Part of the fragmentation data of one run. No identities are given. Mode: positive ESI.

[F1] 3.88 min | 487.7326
120.0813	100
110.0724	29
209.1021	26
223.1558	25
187.1068	25
251.1510	24
121.0852	17
207.1128	16
298.1393	15
384.1894	11
260.0854	10
203.0682	10
178.1373	10
322.1887	10

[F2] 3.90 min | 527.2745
187.1083	100
209.1039	72
322.1878	34
120.0819	17
192.0768	15
181.1082	14
298.1397	14
169.0974	13
110.0720	9
210.1059	9
188.1108	8
166.0612	8
141.1030	7
323.1899	7

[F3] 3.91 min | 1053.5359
1053.5371	100
322.1863	29
209.1030	23
732.3494	22
546.2578	18
867.4391	14
619.3204	13
298.1397	13
868.4343	12
445.2101	10
528.2423	10
733.3604	10
850.4357	7
187.1054	7

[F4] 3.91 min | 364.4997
110.0720	100
209.1048	43
192.0788	33
358.1076	31
120.0821	27
223.1552	27
322.1827	26
178.1330	23
224.1062	20
136.0873	19
166.0577	19
207.1097	15
181.1104	15
282.0706	14

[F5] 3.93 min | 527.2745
187.1080	100
209.1036	90
322.1872	43
120.0819	20
192.0768	19
181.1082	18
298.1393	17
169.0973	15
166.0616	11
210.1055	10
110.0718	10
188.1110	9
141.1024	7
323.1894	7

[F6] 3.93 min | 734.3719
286.1755	100
169.0969	36
201.0871	31
449.2032	16
120.0810	16
287.1783	16
249.1225	16
348.1552	13
221.1282	12
387.2226	11
141.1022	11
173.0919	8
734.3663	7
406.1614	6

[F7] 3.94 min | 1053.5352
1053.5370	100
322.1845	66
546.2580	32
867.4316	29
209.1026	28
732.3569	23
298.1427	21
849.4085	21
641.3254	20
376.1991	19
619.3192	19
766.3777	18
490.2740	18
383.2440	16

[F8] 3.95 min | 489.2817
120.0819	100
223.1545	90
187.1087	68
129.1033	67
110.0730	57
169.0954	50
251.1497	49
209.1044	44
216.0953	36
303.1996	34
159.1011	32
181.1029	32
419.2291	29
157.1326	28

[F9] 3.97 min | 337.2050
129.1027	100
159.0917	90
170.0594	44
186.1234	29
157.1333	28
132.0812	27
130.0660	26
141.1016	15
246.1815	12
303.2018	11
199.0868	10
160.0944	10
144.0809	9
142.0656	9

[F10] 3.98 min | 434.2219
110.0718	100
209.1046	93
120.0808	59
170.0914	43
176.1104	40
254.1313	37
322.1855	37
181.1046	36
227.1124	32
132.0791	31
158.0894	27
173.1263	27
166.0594	27
129.1029	26

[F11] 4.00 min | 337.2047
159.0918	100
129.1031	96
170.0602	57
130.0650	43
186.1232	37
132.0813	29
157.1329	28
141.1018	17
142.0664	17
204.1344	12
169.0967	11
246.1816	11
303.2044	10
227.0816	10

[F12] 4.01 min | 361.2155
129.1029	100
120.0815	78
200.0702	52
314.1497	47
286.1546	45
175.0862	42
130.0652	36
234.1235	35
311.1393	34
106.0509	32
356.1581	29
197.1642	26
152.1430	26
328.1658	24

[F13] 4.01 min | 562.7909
187.1073	100
280.1400	76
393.2245	41
110.0728	32
120.0808	20
188.1096	17
298.1373	13
169.0966	12
281.1423	11
209.1006	8
251.1510	8
223.1524	7
394.2268	7
262.1283	7

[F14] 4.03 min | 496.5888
120.0813	100
129.1021	29
110.0720	23
209.1030	13
203.0645	12
121.0841	10
162.0909	9
343.1607	8
103.0553	8
260.0883	8
157.0604	8
251.1505	7
207.1142	7
181.1091	6

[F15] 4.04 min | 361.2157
120.0807	100
129.1029	98
356.1604	84
152.1438	71
286.1544	68
200.0688	67
130.0664	57
175.0850	50
314.1477	48
106.0519	46
234.1252	40
311.1391	39
197.1662	28
224.1741	26

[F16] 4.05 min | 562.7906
187.1079	100
280.1410	90
110.0710	53
173.1284	45
120.0804	45
416.2006	37
393.2250	29
129.0998	27
262.1264	25
298.1386	23
236.1256	23
223.1528	22
201.1223	21
244.1272	21

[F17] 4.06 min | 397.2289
173.1291	100
129.1034	72
226.1183	29
244.1296	27
120.0819	25
209.0919	20
391.1977	15
233.1648	12
373.1867	11
304.1652	9
128.1078	9
201.1236	9
184.1086	9
258.1595	8

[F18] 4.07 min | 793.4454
793.4463	100
244.1288	96
591.3119	79
129.1028	70
704.3961	51
226.1180	46
444.2443	40
173.1280	33
573.3029	28
316.1503	26
201.1237	24
592.3157	23
705.3973	22
563.3180	18

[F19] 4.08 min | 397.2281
173.1287	100
129.1032	80
120.0817	32
226.1188	29
244.1292	27
209.0921	20
233.1644	13
391.1963	13
373.1873	12
304.1653	12
128.1072	9
174.1315	9
258.1596	9
201.1226	9

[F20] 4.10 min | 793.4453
793.4443	100
591.3140	78
129.1022	77
244.1286	71
226.1188	45
444.2420	41
704.3989	39
573.3001	28
316.1489	25
592.3107	23
201.1230	22
391.1965	21
209.0944	21
705.3963	18

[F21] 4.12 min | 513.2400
110.0713	100
467.1880	94
209.1382	92
237.1340	88
129.1029	52
215.1410	51
146.1178	50
212.1015	48
120.0822	45
238.1198	41
312.1926	26
352.1600	24
173.1270	22
147.1222	21

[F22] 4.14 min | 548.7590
209.1028	100
146.1179	54
538.2238	46
238.1184	28
212.1038	25
110.0726	22
308.1697	22
181.1081	21
192.0768	19
283.1404	15
120.0807	15
166.0615	14
539.2252	14
330.1304	14

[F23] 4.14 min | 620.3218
540.0032	100
322.1886	61
475.9963	41
558.0143	36
393.9663	33
321.1289	30
209.1009	29
477.9897	29
455.9864	26
415.9718	25
169.0961	24
173.1369	22
192.0750	21
205.1191	18

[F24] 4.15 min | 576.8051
110.0724	100
169.0954	86
120.0808	78
227.1140	48
187.1076	47
223.1563	43
298.1399	41
141.1065	40
235.1152	38
283.1432	35
251.1532	33
277.1308	32
520.7683	32
257.1357	30

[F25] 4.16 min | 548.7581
209.1024	100
146.1178	68
192.0777	48
212.1041	43
538.2250	39
110.0716	32
181.1072	30
238.1163	28
308.1710	28
166.0593	24
539.2318	21
169.0954	21
120.0810	20
467.1906	19

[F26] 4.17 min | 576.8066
169.0973	100
110.0718	66
251.1497	56
298.1357	43
223.1557	43
141.1016	42
136.0748	41
227.1113	38
120.0827	32
548.2880	31
183.1486	30
224.1587	29
268.1678	28
173.1268	27

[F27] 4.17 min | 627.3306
209.1026	100
169.0974	97
322.1880	92
219.1308	42
120.0819	41
173.1317	35
141.1029	30
298.1371	30
192.0806	29
445.2019	29
181.1084	27
323.1951	26
231.1098	25
546.2612	24

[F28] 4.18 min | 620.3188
540.0051	100
477.9889	49
558.0127	38
475.9911	38
413.9752	31
393.9705	28
187.1055	28
455.9896	27
209.1049	27
541.0079	21
244.1281	21
169.0952	20
129.1014	18
415.9754	18

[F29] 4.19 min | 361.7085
129.1033	100
173.1286	80
120.0814	57
209.0917	33
226.1184	32
244.1289	23
184.1085	15
128.1075	10
258.1590	10
304.1651	8
139.0871	7
174.1313	7
130.1055	6
279.1698	6

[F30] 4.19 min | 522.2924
120.0813	100
182.0826	71
164.0731	35
381.1829	33
171.1149	30
219.1194	30
215.1398	29
110.0740	27
372.1562	27
129.1029	25
363.1739	25
173.1292	24
404.1937	24
176.0998	24

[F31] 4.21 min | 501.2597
120.0816	100
110.0714	49
129.1009	33
207.1131	22
209.1049	18
201.1216	17
121.0853	16
286.1421	14
437.2084	14
156.0783	14
162.0934	14
226.1116	14
237.1262	13
103.0569	13

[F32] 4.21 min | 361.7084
129.1029	100
173.1285	73
120.0817	56
209.0920	33
226.1193	27
244.1293	19
184.1085	16
128.1072	14
174.1305	7
279.1706	7
130.1059	7
139.0875	7
304.1641	7
258.1595	6

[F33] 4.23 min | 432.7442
129.1029	100
226.1167	74
173.1263	62
120.0821	30
209.0927	28
391.1977	26
233.1653	24
244.1288	24
113.0727	22
110.0711	21
373.2001	20
231.1490	18
227.1026	18
131.0834	15

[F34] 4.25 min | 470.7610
120.0815	100
446.2584	27
248.1614	20
207.1147	20
317.1139	19
299.0996	19
233.1660	18
147.1124	17
171.1129	17
121.0853	14
282.1489	14
230.1516	14
110.0732	14
349.2049	12

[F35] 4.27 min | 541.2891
223.1554	100
169.0971	92
251.1502	82
141.1026	68
286.1756	63
298.1389	47
110.0724	46
120.0814	43
178.1344	27
189.1229	17
224.1579	14
445.2067	14
252.1505	13
419.2380	11

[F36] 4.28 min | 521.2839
120.0811	100
157.0607	78
110.0715	72
209.1024	52
129.1029	46
203.0657	46
175.0707	44
233.1640	40
221.1269	30
143.1188	28
237.1235	22
115.0506	21
223.1558	21
322.1847	20

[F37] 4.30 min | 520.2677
157.0606	100
120.0811	87
110.0723	83
175.0711	53
129.1026	47
115.0506	34
181.1066	32
223.1538	31
209.1027	30
203.0664	30
237.1226	27
230.0744	20
379.2081	19
343.1602	18

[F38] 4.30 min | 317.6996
129.1030	100
120.0814	53
200.0696	52
103.0550	33
175.0857	32
286.1548	28
314.1490	28
182.0595	24
172.0754	22
197.1642	21
139.0873	18
130.0659	17
152.1429	16
231.1481	14

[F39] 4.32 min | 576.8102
209.1039	100
322.1876	59
169.0977	57
286.1762	54
141.1028	39
120.0816	21
298.1396	20
192.0769	17
181.1081	14
189.1232	10
323.1895	10
287.1793	10
210.1059	9
166.0613	9

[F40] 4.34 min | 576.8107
209.1038	100
322.1874	60
169.0975	59
286.1765	55
141.1028	40
120.0819	22
298.1399	22
192.0766	20
181.1077	13
189.1233	12
166.0614	11
323.1901	11
210.1055	10
287.1794	8

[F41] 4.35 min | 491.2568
110.0726	100
120.0810	92
209.1038	57
129.1040	33
186.1243	26
192.0751	22
181.1074	21
121.0854	20
251.1503	19
237.1269	18
178.1352	17
322.1863	16
127.0490	15
168.1112	14

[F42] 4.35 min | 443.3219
185.1649	100
213.1609	52
231.1713	37
159.0899	21
199.1797	18
227.1744	15
186.1669	13
120.0790	11
173.1257	11
129.1023	10
214.1615	10
132.1018	10
244.0932	9
186.1244	9

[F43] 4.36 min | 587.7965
209.1029	100
181.1078	35
192.0755	35
110.0713	32
322.1857	21
166.0611	20
223.1552	18
298.1413	12
251.1537	11
210.1059	11
586.2668	10
164.0846	10
120.0798	10
556.2806	10

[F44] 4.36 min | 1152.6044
1152.6024	100
322.1854	52
867.4340	33
831.4265	31
445.2116	26
298.1358	17
869.4624	16
833.4243	15
490.2785	15
593.7260	15
323.1929	15
620.3231	14
619.3118	14
832.4287	13

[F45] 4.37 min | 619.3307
187.1075	100
540.0032	87
393.2250	39
506.3052	36
365.2255	33
110.0725	32
188.1073	26
477.9893	25
558.0178	24
120.0811	23
393.9660	18
298.1422	18
475.9883	18
249.1201	16

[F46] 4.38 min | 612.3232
280.1404	100
286.1751	82
169.0963	46
393.2228	44
141.1036	39
110.0720	39
120.0809	21
365.2324	19
189.1214	18
281.1399	14
187.1055	14
394.2270	12
561.3207	11
171.1131	11

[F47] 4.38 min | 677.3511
300.1912	100
169.0973	88
301.1924	54
141.1014	43
249.1221	38
259.1103	25
120.0819	23
203.1379	21
187.1054	20
132.1028	19
170.1009	18
401.2396	17
231.1116	16
375.2228	15

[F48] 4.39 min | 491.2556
110.0720	100
136.0757	98
237.1222	72
120.0816	48
235.1183	31
257.1389	25
166.0614	24
129.1013	22
207.1212	20
285.1310	19
193.1021	18
371.1638	16
174.0927	16
192.1024	15

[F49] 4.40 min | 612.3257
280.1396	100
286.1763	68
169.0970	53
393.2247	37
141.1023	36
110.0719	33
281.1442	30
120.0813	21
262.1300	14
298.1405	13
287.1785	13
189.1230	11
365.2286	10
223.1530	10

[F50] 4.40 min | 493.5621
110.0722	100
237.1225	74
136.0767	59
120.0816	37
195.0882	33
235.1181	32
371.1629	22
285.1341	20
166.0611	19
283.1461	19
209.1075	18
257.1379	15
207.1257	14
355.1800	14

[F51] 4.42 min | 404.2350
173.1288	100
129.1027	75
244.1288	33
226.1183	32
120.0816	29
209.0924	24
391.1978	15
304.1660	14
233.1644	13
373.1873	11
184.1075	10
174.1310	9
201.1236	9
258.1598	8

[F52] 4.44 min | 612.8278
280.1392	100
286.1741	82
169.0961	71
110.0722	64
141.1014	43
393.2244	37
229.1551	36
120.0831	31
215.1404	29
365.2339	23
189.1266	22
346.1912	22
251.1533	22
187.1069	19

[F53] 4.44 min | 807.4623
591.3113	100
244.1295	81
129.1026	70
704.3932	60
807.4564	57
444.2475	40
201.1264	39
173.1281	32
391.1956	29
492.3141	27
705.4053	27
226.1159	25
563.3167	25
592.3234	25

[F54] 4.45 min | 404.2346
173.1288	100
129.1024	83
120.0803	43
226.1182	38
244.1283	26
209.0917	25
391.2001	16
233.1645	13
128.1078	11
201.1235	11
174.1305	11
304.1649	11
258.1604	10
373.1879	9

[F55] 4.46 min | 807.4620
591.3104	100
244.1280	90
807.4642	67
704.3988	57
129.1027	56
316.1530	36
223.1555	34
201.1232	34
592.3240	31
226.1156	30
185.1639	28
444.2498	26
706.4001	25
245.1373	24

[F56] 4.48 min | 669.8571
187.1083	100
494.2711	17
607.3557	15
466.2758	14
187.1441	11
188.1089	10
120.0810	9
110.0708	9
393.2207	8
608.3642	6
288.1562	6
286.1796	5
579.3598	5
322.1855	5

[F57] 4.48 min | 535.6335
136.0756	100
110.0722	81
185.1634	72
120.0822	60
129.1024	54
235.1182	38
166.0594	38
283.1443	35
157.0957	32
213.1604	31
183.1112	31
244.1297	25
233.1639	24
499.2452	23

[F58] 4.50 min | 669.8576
187.1079	100
494.2699	18
607.3561	18
120.0807	17
110.0731	16
215.1394	14
187.1447	12
188.1099	10
466.2807	10
286.1740	6
608.3614	6
280.1405	6
227.1100	6
166.0975	6

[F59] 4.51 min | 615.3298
159.0916	100
157.1344	67
229.1204	35
185.1291	26
129.1030	25
214.1169	21
186.1245	19
245.0776	17
285.1948	16
355.1710	16
400.2054	13
118.0872	13
344.1393	13
130.0668	13

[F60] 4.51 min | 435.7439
110.0727	100
173.1272	61
209.1022	56
153.1036	35
181.1088	30
197.1284	30
129.1064	27
166.0621	23
120.0830	23
196.0622	21
434.1938	20
140.0648	20
207.1188	20
237.0225	19

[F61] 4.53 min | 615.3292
159.0921	100
157.1342	57
185.1279	34
229.1192	25
186.1228	24
129.1020	21
160.0980	17
214.1195	17
217.0807	16
130.0664	15
183.1114	15
355.1749	14
391.6927	14
170.0618	13

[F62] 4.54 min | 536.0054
207.1130	100
110.0723	85
120.0815	68
173.1293	57
129.1029	56
235.1176	30
136.0752	29
162.0928	28
497.2214	24
237.1241	23
230.1477	21
244.1275	21
201.1215	19
166.0613	19

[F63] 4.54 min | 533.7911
173.1289	100
207.1133	98
120.0810	85
129.1025	79
110.0729	61
244.1297	52
226.1183	50
201.1239	46
136.0778	44
171.1122	41
159.1126	30
187.1088	26
316.1496	21
235.1143	21

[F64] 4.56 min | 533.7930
173.1284	100
129.1028	53
120.0816	51
207.1130	40
159.1125	29
226.1174	27
244.1283	26
110.0721	24
201.1220	24
233.1660	21
235.1165	21
171.1126	20
261.1597	20
187.1063	20

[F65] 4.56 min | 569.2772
120.0818	100
237.1234	78
110.0718	56
136.0773	21
207.1157	21
209.1023	19
235.1159	18
265.1171	16
183.1110	14
129.1026	14
166.0614	14
238.1247	12
260.0891	11
121.0839	11

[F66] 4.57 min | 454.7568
173.1283	100
129.1024	54
244.1309	35
120.0816	32
201.1266	29
205.1209	24
110.0695	24
159.1117	24
174.1293	23
231.1471	22
103.0531	22
209.0952	21
227.1742	20
226.1164	19

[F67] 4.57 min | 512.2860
129.1020	100
120.0805	58
213.1593	37
244.1259	28
185.1649	27
279.1730	25
227.1090	23
171.1130	21
237.1276	20
157.0956	18
229.1174	18
302.1277	17
110.0732	17
169.0975	16

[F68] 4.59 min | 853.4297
853.4262	100
120.0820	85
237.1220	42
129.1027	32
235.1066	29
523.2885	26
207.1131	24
728.3373	21
407.1570	19
492.2435	19
221.1272	19
736.3803	17
520.2285	16
141.1008	15

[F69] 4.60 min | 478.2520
120.0805	100
173.1301	86
226.1182	74
391.1964	68
209.0919	52
244.1252	50
129.1011	50
197.1299	42
207.1128	39
233.1639	36
110.0718	31
215.1336	28
363.2006	27
209.1244	27

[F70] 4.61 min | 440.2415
120.0815	100
157.1331	79
269.1231	74
251.1141	44
286.1522	41
243.1310	28
112.0880	27
115.0864	25
263.1606	25
270.1234	22
185.1287	18
399.2330	17
146.0972	16
226.1179	16

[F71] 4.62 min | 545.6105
120.0816	100
110.0718	36
223.1544	30
251.1509	30
300.1916	25
129.1030	21
169.0974	19
298.1398	19
207.1129	15
141.1034	13
203.1385	13
103.0565	13
181.1086	11
203.0670	10

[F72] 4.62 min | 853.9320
237.1236	100
120.0823	80
129.1030	58
853.9324	42
727.3680	41
684.8696	33
722.3683	33
795.4055	31
141.0669	30
332.1215	28
721.3730	28
735.3809	27
721.8594	26
700.3471	26

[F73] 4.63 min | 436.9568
120.0817	100
269.1229	90
157.1333	61
226.1174	42
251.1160	41
243.1234	38
103.0550	33
185.1273	31
173.1311	26
263.1780	25
129.1030	23
98.0232	23
297.0930	22
129.0656	22

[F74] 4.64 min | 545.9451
120.0817	100
223.1557	51
251.1499	47
110.0721	36
169.0972	35
141.1041	35
129.1022	32
298.1388	23
207.1111	22
203.0648	18
300.1923	18
178.1339	16
121.0846	14
260.0884	13

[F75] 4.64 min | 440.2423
269.1259	100
157.1331	82
120.0821	69
251.1157	68
406.1784	43
263.1556	39
115.0850	36
185.1256	36
243.1312	33
279.1703	29
399.2341	29
287.1570	28
317.1480	28
226.1171	28

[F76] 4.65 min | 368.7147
129.1033	100
173.1283	84
226.1178	42
120.0812	40
209.0909	29
244.1285	27
146.1177	22
184.1081	14
304.1649	12
128.1061	11
231.1477	9
258.1581	9
174.1322	9
356.1621	9

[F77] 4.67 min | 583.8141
209.1025	100
169.0971	71
322.1872	62
141.1019	54
300.1910	41
298.1396	27
120.0811	25
203.1376	20
192.0763	19
132.1019	18
181.1084	16
210.1065	14
490.2747	13
323.1875	12

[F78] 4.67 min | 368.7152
173.1279	100
129.1030	78
120.0805	45
226.1171	24
209.0905	23
146.1180	22
244.1284	18
184.1060	18
128.1063	13
304.1637	13
139.0853	10
231.1483	10
198.1237	9
258.1581	9

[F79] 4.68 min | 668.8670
286.1761	100
169.0960	75
506.3071	56
141.1014	52
393.2234	46
120.0813	37
478.3140	25
365.2292	25
189.1227	24
287.1772	22
110.0715	21
322.1888	17
298.1389	16
223.1544	13

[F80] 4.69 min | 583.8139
209.1024	100
169.0977	70
322.1864	64
141.1025	49
300.1896	45
192.0767	27
120.0809	25
298.1387	21
203.1378	21
132.1032	19
181.1069	16
210.1042	16
166.0612	15
110.0715	14

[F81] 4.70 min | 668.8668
286.1752	100
169.0976	74
393.2247	52
506.3042	50
110.0712	38
141.1019	34
120.0818	27
478.3165	24
365.2293	18
251.1491	17
287.1769	15
366.2295	14
394.2281	13
185.1265	12

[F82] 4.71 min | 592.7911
207.1135	100
120.0808	46
215.1375	34
110.0740	31
209.1042	27
144.0829	26
235.1171	24
129.1049	21
181.1065	20
243.1319	20
187.1093	18
159.0890	18
187.1472	18
157.1353	17

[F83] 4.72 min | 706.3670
669.2651	100
209.1026	91
110.0718	86
212.1017	63
538.2258	52
181.1067	32
670.2683	32
192.0765	31
476.2022	29
440.6824	25
238.1184	24
185.1275	23
215.1393	22
671.2636	21

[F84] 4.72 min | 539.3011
251.1195	100
129.1019	90
120.0795	78
183.1161	46
185.1657	45
110.0721	45
206.1007	41
181.0968	39
230.1460	39
248.1597	38
446.2549	37
208.0702	36
199.1055	36
349.2031	35

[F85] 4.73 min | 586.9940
209.1034	100
251.1212	65
120.0811	58
169.0957	46
166.0604	46
322.1898	35
129.1021	34
192.0764	33
199.1054	32
110.0729	31
261.1555	30
141.1037	28
136.0759	28
171.1136	26

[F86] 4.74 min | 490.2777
173.1284	100
129.1027	32
205.1174	30
244.1282	23
226.1176	20
159.1124	19
201.1230	15
118.0868	15
120.0813	12
391.1962	11
233.1639	10
373.1856	9
209.0921	8
174.1307	8

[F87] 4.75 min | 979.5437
979.5443	100
591.3126	27
775.4307	25
244.1280	24
704.3952	24
129.1022	18
705.3937	12
444.2448	12
592.3155	9
226.1182	8
573.3002	8
316.1481	8
776.4274	8
445.2420	7

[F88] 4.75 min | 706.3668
669.2626	100
209.1020	85
212.1011	81
110.0723	77
538.2254	66
215.1367	59
192.0761	49
670.2672	46
238.1185	40
476.1985	38
539.2246	38
129.1024	38
308.1701	35
157.1323	34

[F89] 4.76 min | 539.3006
173.1270	100
226.1189	57
110.0731	55
120.0805	50
159.1138	49
120.0692	48
129.1025	47
201.1226	47
233.1619	39
244.1292	35
219.1334	34
187.1084	29
174.1329	25
251.1235	23

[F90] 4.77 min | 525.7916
173.1269	100
129.1016	57
159.1120	45
244.1259	45
120.0800	36
226.1153	28
189.1217	26
201.1216	22
261.1574	19
316.1460	18
391.1956	13
110.0709	12
233.1645	12
209.0899	11

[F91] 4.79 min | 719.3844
286.1739	100
169.0958	46
607.3541	33
466.2755	21
494.2672	21
287.1753	20
120.0806	18
141.1010	16
187.1434	15
110.0722	14
189.1210	11
608.3505	11
280.1372	10
170.0993	8

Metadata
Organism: Homo sapiens
MS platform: maXis
Study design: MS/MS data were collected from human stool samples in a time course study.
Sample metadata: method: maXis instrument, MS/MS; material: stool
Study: Human Stool Study from Human Stool
